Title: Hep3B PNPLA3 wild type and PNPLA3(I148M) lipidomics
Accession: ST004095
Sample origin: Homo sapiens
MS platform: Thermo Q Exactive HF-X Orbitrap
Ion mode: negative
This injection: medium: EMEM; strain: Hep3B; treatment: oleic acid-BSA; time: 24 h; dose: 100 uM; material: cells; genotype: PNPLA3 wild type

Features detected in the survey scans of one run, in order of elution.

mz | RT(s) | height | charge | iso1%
216.8792 | 792 | 4.8e4 | - | -
830.1753 | 792 | 4.4e4 | - | -
1590.1690 | 793 | 1.3e5 | - | -
967.5688 | 793 | 1.3e5 | - | -
206.9722 | 793 | 1.3e5 | - | -
838.5979 | 793 | 9.6e4 | 1 | 74
715.6129 | 793 | 7.0e4 | - | -
1592.1728 | 793 | 6.6e4 | - | -
914.5523 | 793 | 6.3e4 | - | -
935.5396 | 793 | 5.9e4 | - | -
528.4700 | 793 | 4.6e4 | - | -
243.1600 | 793 | 4.3e4 | - | -
859.6188 | 793 | 1.2e5 | - | -
214.4835 | 793 | 1.1e5 | - | -
786.5285 | 793 | 1.1e5 | 1 | 42
484.4451 | 793 | 4.2e4 | - | -
776.5979 | 793 | 4.1e4 | - | -
1379.8426 | 794 | 3.3e5 | 1 | 83
1529.1340 | 794 | 1.6e5 | 1 | 52
742.6002 | 794 | 1.1e5 | - | -
863.5640 | 794 | 1.1e5 | - | -
941.5557 | 794 | 9.6e4 | - | -
426.4034 | 794 | 4.8e4 | - | -
898.5258 | 794 | 4.1e4 | - | -
750.5448 | 795 | 1.6e5 | 1 | 44
873.4996 | 795 | 1.2e5 | - | -
830.6642 | 795 | 1.1e5 | - | -
1503.1192 | 795 | 8.7e4 | - | -
820.5640 | 795 | 7.7e4 | - | -
748.4722 | 795 | 6.5e4 | - | -
826.5009 | 795 | 6.2e4 | - | -
742.1539 | 795 | 4.7e4 | - | -
737.6709 | 795 | 4.2e4 | - | -
946.5017 | 796 | 9.4e4 | 1 | 45
746.5536 | 796 | 8.6e4 | - | -
1486.0832 | 796 | 7.4e4 | 1 | 81
736.6780 | 796 | 6.9e4 | - | -
742.1820 | 796 | 6.5e4 | - | -
645.1500 | 796 | 5.7e4 | - | -
1017.8386 | 796 | 5.3e4 | - | -
810.5709 | 796 | 4.7e4 | - | -
315.2539 | 796 | 4.4e4 | - | -
285.2071 | 796 | 4.0e4 | - | -
799.5308 | 796 | 3.9e4 | - | -
878.5140 | 797 | 2.7e5 | 1 | 46
940.4853 | 797 | 9.9e4 | 1 | 53
742.9079 | 797 | 7.3e4 | - | -
1596.1171 | 797 | 6.1e4 | 1 | 117
239.0922 | 797 | 5.3e4 | - | -
329.2332 | 797 | 3.8e4 | - | -
853.6449 | 798 | 2.3e5 | 1 | 51
966.5658 | 798 | 2.2e5 | - | -
839.5624 | 798 | 8.2e4 | - | -
841.5785 | 798 | 6.7e4 | - | -
1480.8904 | 798 | 4.2e4 | - | -
219.8782 | 798 | 4.1e4 | - | -
744.5956 | 798 | 3.7e4 | - | -
794.6316 | 799 | 3.4e5 | 1 | 27
803.5643 | 799 | 2.7e5 | - | -
650.5168 | 799 | 7.4e4 | - | -
853.5788 | 799 | 5.7e4 | - | -
220.8771 | 799 | 5.2e4 | - | -
848.5874 | 799 | 4.6e4 | - | -
800.6119 | 799 | 4.2e4 | - | -
924.5943 | 799 | 1.9e5 | - | -
915.5986 | 799 | 1.8e5 | 1 | 57
842.5918 | 799 | 1.2e5 | - | -
940.5503 | 799 | 1.2e5 | - | -
1034.5534 | 799 | 9.9e4 | 1 | 59
1008.5386 | 799 | 6.0e4 | - | -
1012.5618 | 799 | 4.1e4 | - | -
801.5735 | 800 | 3.0e5 | - | -
840.5761 | 800 | 1.2e5 | - | -
901.5872 | 800 | 8.6e4 | - | -
869.5620 | 800 | 5.2e4 | - | -
800.5608 | 801 | 1.2e5 | - | -
825.6348 | 801 | 7.1e4 | - | -
992.5818 | 801 | 4.9e4 | - | -
841.6261 | 801 | 4.8e4 | - | -
622.5411 | 801 | 4.6e4 | - | -
1098.8620 | 801 | 4.3e4 | - | -
957.5694 | 802 | 2.3e5 | 1 | 66
777.6373 | 802 | 1.6e5 | 1 | 52
811.5795 | 802 | 9.3e4 | - | -
1025.5562 | 802 | 7.0e4 | - | -
859.5838 | 802 | 6.6e4 | - | -
686.5738 | 802 | 6.2e4 | 1 | 69
690.5302 | 802 | 3.8e4 | - | -
333.0953 | 802 | 3.8e4 | - | -
862.5972 | 803 | 2.4e5 | 1 | 51
843.5937 | 803 | 1.0e5 | - | -
842.5327 | 804 | 1.8e5 | 1 | 59
214.4823 | 804 | 6.6e4 | - | -
910.5198 | 804 | 4.9e4 | - | -
873.6700 | 805 | 7.7e4 | 1 | 59
407.1687 | 805 | 4.8e4 | - | -
925.5988 | 806 | 1.1e5 | - | -
827.5917 | 806 | 8.6e4 | - | -
822.5272 | 806 | 6.3e4 | - | -
869.6094 | 806 | 5.4e4 | - | -
816.6348 | 806 | 4.9e4 | - | -
803.6279 | 806 | 4.2e4 | - | -
1383.8371 | 807 | 4.8e4 | 1 | 88
1218.7335 | 807 | 4.3e4 | - | -
344.9790 | 807 | 6.4e4 | - | -
667.5138 | 807 | 4.0e4 | - | -
1353.8249 | 808 | 2.3e5 | 1 | 82
848.5427 | 808 | 6.7e4 | 1 | 63
212.9645 | 808 | 3.9e4 | - | -
1421.8103 | 809 | 3.7e4 | - | -
1166.7423 | 810 | 5.1e4 | 1 | 68
611.4892 | 810 | 3.8e4 | - | -
1030.7045 | 811 | 3.0e5 | 1 | 58
723.4866 | 811 | 5.9e4 | 1 | 43
704.5237 | 812 | 3.5e5 | 1 | 39
904.6195 | 812 | 3.4e5 | 1 | 49
655.4965 | 812 | 9.2e4 | 1 | 59
860.5612 | 813 | 9.9e4 | 1 | 66
212.9988 | 813 | 3.9e4 | - | -
674.5129 | 814 | 1.4e5 | 1 | 36
1066.6720 | 815 | 3.3e5 | 1 | 59
892.5314 | 815 | 7.1e4 | - | -
877.5816 | 815 | 5.5e4 | - | -
915.5980 | 816 | 2.9e5 | 1 | 51
824.5423 | 816 | 2.0e5 | 1 | 49
1251.7932 | 816 | 8.9e4 | 1 | 85
894.6228 | 816 | 3.7e4 | - | -
482.3356 | 817 | 6.2e4 | - | -
610.5416 | 817 | 6.0e4 | - | -
941.6121 | 817 | 3.9e4 | - | -
294.9821 | 817 | 3.8e4 | - | -
568.5311 | 818 | 3.3e5 | 1 | 42
912.5960 | 818 | 1.5e5 | - | -
874.6091 | 818 | 1.2e5 | 1 | 65
687.5211 | 818 | 1.0e5 | 1 | 54
636.5192 | 818 | 7.2e4 | - | -
906.5380 | 818 | 6.5e4 | - | -
928.5312 | 818 | 5.5e4 | - | -
581.1381 | 818 | 4.4e4 | - | -
860.5444 | 819 | 2.3e5 | 1 | 62
842.6474 | 819 | 1.1e5 | 1 | 32
852.5170 | 819 | 7.0e4 | 1 | 59
1542.1471 | 819 | 6.6e4 | 1 | 91
955.5689 | 819 | 6.2e4 | - | -
948.5496 | 819 | 6.2e4 | - | -
313.2384 | 819 | 5.0e4 | - | -
1562.1155 | 819 | 4.7e4 | - | -
883.5461 | 819 | 4.6e4 | - | -
1568.1635 | 819 | 4.2e4 | - | -
768.9351 | 819 | 3.7e4 | - | -
798.5272 | 820 | 3.2e5 | 1 | 57
972.5177 | 820 | 1.0e5 | 1 | 64
214.4786 | 820 | 9.9e4 | - | -
966.5015 | 820 | 7.3e4 | 1 | 91
866.5162 | 820 | 7.3e4 | 1 | 60
784.5868 | 820 | 5.6e4 | - | -
860.4975 | 820 | 5.6e4 | - | -
1500.1048 | 820 | 5.0e4 | 1 | 87
1554.1443 | 820 | 3.9e4 | - | -
1004.6904 | 820 | 3.7e4 | - | -
904.5304 | 821 | 2.4e5 | 1 | 57
1538.1177 | 821 | 6.2e4 | 1 | 83
768.1636 | 821 | 6.1e4 | - | -
1244.7514 | 821 | 5.1e4 | - | -
762.3854 | 821 | 4.4e4 | - | -
922.5153 | 821 | 4.1e4 | - | -
857.5627 | 821 | 4.0e4 | - | -
898.5148 | 822 | 1.7e5 | 1 | 54
954.5685 | 822 | 9.6e4 | - | -
882.5421 | 822 | 8.0e4 | - | -
1034.4900 | 822 | 5.2e4 | - | -
1580.1648 | 822 | 4.9e4 | - | -
510.4971 | 822 | 3.9e4 | - | -
841.6472 | 823 | 2.0e5 | - | -
884.6302 | 823 | 1.4e5 | 1 | 25
913.5991 | 823 | 7.7e4 | - | -
847.6164 | 823 | 7.6e4 | - | -
950.6095 | 823 | 4.9e4 | 1 | 91
1040.5049 | 823 | 4.2e4 | - | -
808.5750 | 824 | 5.4e4 | - | -
1022.5530 | 824 | 4.6e4 | - | -
297.2434 | 824 | 3.8e4 | - | -
249.9636 | 825 | 2.4e5 | - | -
1060.5706 | 825 | 3.7e4 | - | -
793.5798 | 826 | 3.1e5 | - | -
681.5119 | 826 | 1.3e5 | 1 | 35
637.5051 | 826 | 9.4e4 | 1 | 46
988.6936 | 826 | 4.3e4 | - | -
1261.8154 | 827 | 1.7e5 | 1 | 68
1367.8407 | 827 | 1.7e5 | 1 | 64
888.5806 | 827 | 7.4e4 | 1 | 51
903.6001 | 827 | 5.7e4 | 1 | 46
749.4993 | 828 | 7.5e4 | - | -
1040.6561 | 828 | 5.6e4 | 1 | 61
1180.7574 | 829 | 1.3e5 | 1 | 55
1248.3085 | 829 | 4.0e4 | - | -
838.5972 | 830 | 1.8e5 | - | -
818.5357 | 830 | 1.0e5 | 1 | 53
886.5211 | 830 | 4.1e4 | - | -
498.1535 | 830 | 3.8e4 | - | -
891.6813 | 831 | 1.1e5 | 1 | 44
1399.8666 | 831 | 8.1e4 | 1 | 70
629.4435 | 831 | 4.7e4 | - | -
723.4974 | 831 | 4.7e4 | - | -
234.9292 | 831 | 3.7e4 | - | -
662.5343 | 832 | 6.5e4 | - | -
1014.7106 | 833 | 2.0e5 | 1 | 69
848.5429 | 833 | 1.6e5 | 1 | 49
594.5470 | 833 | 1.1e5 | 1 | 47
839.5994 | 833 | 8.7e4 | - | -
962.6785 | 833 | 5.7e4 | 1 | 53
916.5299 | 833 | 5.1e4 | 1 | 49
956.6122 | 833 | 4.3e4 | - | -
1178.7699 | 833 | 3.7e4 | - | -
840.5740 | 833 | 1.7e5 | 1 | 53
868.6071 | 833 | 1.4e5 | 1 | 61
1176.7626 | 833 | 1.4e5 | - | -
865.6176 | 833 | 9.8e4 | - | -
866.5878 | 833 | 8.7e4 | 1 | 63
1218.7330 | 833 | 6.5e4 | 1 | 66
724.5199 | 833 | 6.4e4 | 1 | 56
1249.3079 | 833 | 3.8e4 | 1 | 62
600.5130 | 834 | 2.5e5 | 1 | 41
564.5358 | 834 | 2.5e5 | 1 | 35
627.5320 | 834 | 2.2e5 | 1 | 38
636.5583 | 834 | 1.1e5 | 1 | 38
704.5457 | 834 | 8.4e4 | - | -
844.5500 | 834 | 3.7e4 | - | -
888.6788 | 835 | 6.7e4 | 1 | 51
703.5478 | 835 | 4.5e4 | - | -
870.6214 | 837 | 9.7e4 | - | -
264.9344 | 837 | 7.2e4 | - | -
707.5287 | 837 | 5.7e4 | 1 | 64
316.9478 | 838 | 1.0e5 | - | -
378.9184 | 838 | 7.1e4 | - | -
1277.8103 | 838 | 6.0e4 | 1 | 66
452.9229 | 838 | 3.8e4 | - | -
384.9354 | 839 | 1.7e5 | - | -
775.5153 | 839 | 7.0e4 | - | -
1212.7844 | 839 | 5.1e4 | 1 | 66
202.9284 | 839 | 5.1e4 | - | -
520.9103 | 839 | 3.6e4 | - | -
864.6132 | 840 | 1.7e5 | - | -
310.9310 | 840 | 1.0e5 | - | -
1235.7997 | 841 | 2.0e5 | 1 | 78
212.9105 | 841 | 1.1e5 | - | -
1341.8254 | 841 | 5.7e4 | 1 | 88
250.9645 | 841 | 4.7e4 | - | -
446.9057 | 841 | 4.5e4 | - | -
204.9399 | 841 | 4.4e4 | - | -
329.0326 | 842 | 1.9e5 | - | -
228.9054 | 842 | 1.4e5 | - | -
232.9863 | 842 | 1.1e5 | - | -
300.0964 | 842 | 1.1e5 | - | -
271.0160 | 843 | 1.5e5 | - | -
299.9190 | 843 | 1.4e5 | - | -
766.5864 | 843 | 5.7e4 | - | -
858.5797 | 843 | 5.2e4 | - | -
219.8783 | 843 | 4.7e4 | - | -
1497.9032 | 843 | 4.3e4 | 1 | 61
821.5915 | 844 | 3.3e5 | 1 | 29
868.6535 | 844 | 1.1e5 | 1 | 59
988.6949 | 844 | 9.8e4 | 1 | 66
216.8792 | 844 | 4.3e4 | - | -
862.6086 | 844 | 2.5e5 | 1 | 46
904.6201 | 844 | 1.2e5 | 1 | 50
220.8771 | 844 | 5.6e4 | - | -
1159.7194 | 844 | 4.5e4 | 1 | 56
430.0691 | 844 | 4.3e4 | - | -
224.8799 | 844 | 4.2e4 | - | -
236.9298 | 845 | 7.6e4 | - | -
737.5812 | 845 | 6.8e4 | - | -
407.1687 | 845 | 6.1e4 | - | -
294.9516 | 845 | 4.8e4 | - | -
743.6343 | 845 | 4.5e4 | - | -
685.5895 | 846 | 1.7e5 | 1 | 48
753.5770 | 846 | 1.6e5 | 1 | 57
859.5842 | 846 | 1.5e5 | 1 | 60
735.5825 | 846 | 1.4e5 | - | -
998.5336 | 846 | 7.3e4 | 1 | 48
924.5301 | 846 | 7.0e4 | 1 | 56
777.5501 | 846 | 6.5e4 | - | -
719.5860 | 846 | 6.1e4 | 1 | 54
992.5156 | 846 | 5.4e4 | - | -
232.9310 | 846 | 4.5e4 | - | -
908.5575 | 846 | 3.7e4 | - | -
816.6122 | 847 | 1.4e5 | 1 | 44
930.5465 | 847 | 1.2e5 | 1 | 68
763.6047 | 847 | 1.0e5 | - | -
241.9961 | 847 | 9.6e4 | - | -
1060.5026 | 847 | 4.0e4 | - | -
662.5737 | 848 | 2.4e5 | 1 | 55
730.5649 | 848 | 1.7e5 | 1 | 54
792.6079 | 848 | 1.1e5 | - | -
917.6142 | 848 | 7.3e4 | 1 | 78
752.5616 | 848 | 5.9e4 | - | -
665.6206 | 848 | 4.5e4 | - | -
1066.6720 | 848 | 4.2e4 | - | -
912.5718 | 849 | 1.3e5 | 1 | 60
980.5615 | 849 | 4.6e4 | - | -
269.2123 | 849 | 3.8e4 | - | -
904.5307 | 850 | 3.0e5 | 1 | 58
891.5968 | 850 | 2.9e5 | 1 | 51
762.6009 | 850 | 2.0e5 | - | -
898.5146 | 850 | 1.6e5 | 1 | 61
932.6390 | 850 | 1.4e5 | 1 | 64
972.5182 | 850 | 1.3e5 | 1 | 49
966.5004 | 850 | 9.0e4 | 1 | 66
811.5822 | 850 | 8.9e4 | 1 | 69
499.4357 | 850 | 8.5e4 | 1 | 43
1040.5050 | 850 | 7.5e4 | - | -
736.5851 | 850 | 6.9e4 | - | -
1034.4877 | 850 | 6.3e4 | 1 | 52
852.5177 | 850 | 6.1e4 | 1 | 87
950.6097 | 850 | 5.8e4 | - | -
1075.8842 | 850 | 4.9e4 | 1 | 76
1045.8608 | 850 | 4.2e4 | - | -
1102.4722 | 850 | 4.0e4 | - | -
714.5439 | 850 | 3.8e4 | - | -
861.5925 | 850 | 3.7e4 | - | -
815.6032 | 851 | 2.1e5 | - | -
1351.8453 | 851 | 1.4e5 | 1 | 87
1465.8395 | 851 | 1.3e5 | 1 | 98
882.5445 | 851 | 9.2e4 | - | -
742.6319 | 851 | 6.6e4 | - | -
1538.1206 | 851 | 4.2e4 | 1 | 125
774.8036 | 851 | 3.8e4 | - | -
356.1441 | 851 | 3.8e4 | - | -
1164.7629 | 852 | 3.2e5 | 1 | 67
1024.6612 | 852 | 2.8e5 | 1 | 61
777.6339 | 852 | 1.8e5 | 1 | 44
865.5796 | 852 | 7.1e4 | - | -
770.6286 | 852 | 5.9e4 | - | -
657.4751 | 852 | 5.7e4 | - | -
935.6580 | 852 | 5.6e4 | - | -
839.6118 | 852 | 5.1e4 | - | -
950.5246 | 852 | 4.4e4 | - | -
894.6267 | 852 | 4.3e4 | - | -
528.4697 | 852 | 3.9e4 | - | -
840.6127 | 853 | 2.4e5 | - | -
214.4765 | 853 | 8.2e4 | - | -
965.6218 | 853 | 7.4e4 | - | -
674.4848 | 853 | 5.3e4 | - | -
1556.1619 | 853 | 4.9e4 | 1 | 121
802.5977 | 853 | 4.8e4 | - | -
1232.7476 | 853 | 4.6e4 | - | -
897.6316 | 854 | 3.1e5 | 1 | 52
1095.8526 | 854 | 2.0e5 | 1 | 77
884.6282 | 854 | 1.1e5 | - | -
1104.5555 | 854 | 5.8e4 | - | -
539.5051 | 854 | 3.8e4 | - | -
212.9788 | 854 | 3.0e5 | - | -
826.6400 | 854 | 1.8e5 | 1 | 54
769.6233 | 854 | 1.7e5 | - | -
934.6540 | 854 | 1.2e5 | - | -
824.5424 | 854 | 6.9e4 | - | -
991.6568 | 854 | 6.8e4 | 1 | 69
288.9364 | 854 | 5.1e4 | - | -
871.6158 | 855 | 2.8e5 | 1 | 44
847.6031 | 855 | 1.4e5 | - | -
1196.7874 | 855 | 1.4e5 | 1 | 108
1036.5693 | 855 | 1.2e5 | 1 | 67
841.6152 | 855 | 1.1e5 | - | -
590.5522 | 855 | 5.2e4 | - | -
485.4196 | 855 | 4.7e4 | - | -
866.6286 | 856 | 1.0e5 | - | -
1030.5531 | 856 | 1.0e5 | 1 | 74
482.4661 | 856 | 7.0e4 | - | -
902.6019 | 857 | 3.1e5 | - | -
962.5656 | 857 | 2.5e5 | - | -
743.6046 | 857 | 1.8e5 | - | -
946.5869 | 857 | 1.0e5 | - | -
1367.8398 | 857 | 9.8e4 | 1 | 60
647.4656 | 857 | 3.8e4 | - | -
833.7033 | 858 | 1.0e5 | - | -
984.5569 | 858 | 6.7e4 | - | -
888.5748 | 859 | 1.5e5 | 1 | 51
942.5747 | 859 | 9.9e4 | - | -
555.4982 | 859 | 6.0e4 | - | -
1008.9010 | 859 | 5.2e4 | - | -
227.0922 | 859 | 4.5e4 | - | -
928.6167 | 860 | 2.1e5 | - | -
786.5277 | 860 | 1.8e5 | 1 | 53
1594.1963 | 860 | 1.3e5 | - | -
965.6389 | 860 | 1.3e5 | - | -
910.6424 | 860 | 1.2e5 | - | -
947.5896 | 860 | 8.7e4 | - | -
800.6267 | 861 | 2.8e5 | 1 | 43
906.6228 | 861 | 6.6e4 | - | -
849.5980 | 861 | 1.7e5 | - | -
795.6374 | 862 | 3.2e5 | - | -
1621.2170 | 862 | 2.7e5 | 1 | 67
1647.2352 | 862 | 2.5e5 | - | -
770.4877 | 862 | 2.0e5 | - | -
994.5979 | 862 | 1.9e5 | 1 | 68
832.5331 | 862 | 1.8e5 | - | -
688.5889 | 862 | 1.8e5 | - | -
916.5699 | 862 | 1.3e5 | - | -
673.4814 | 862 | 1.3e5 | - | -
1595.2005 | 862 | 1.1e5 | - | -
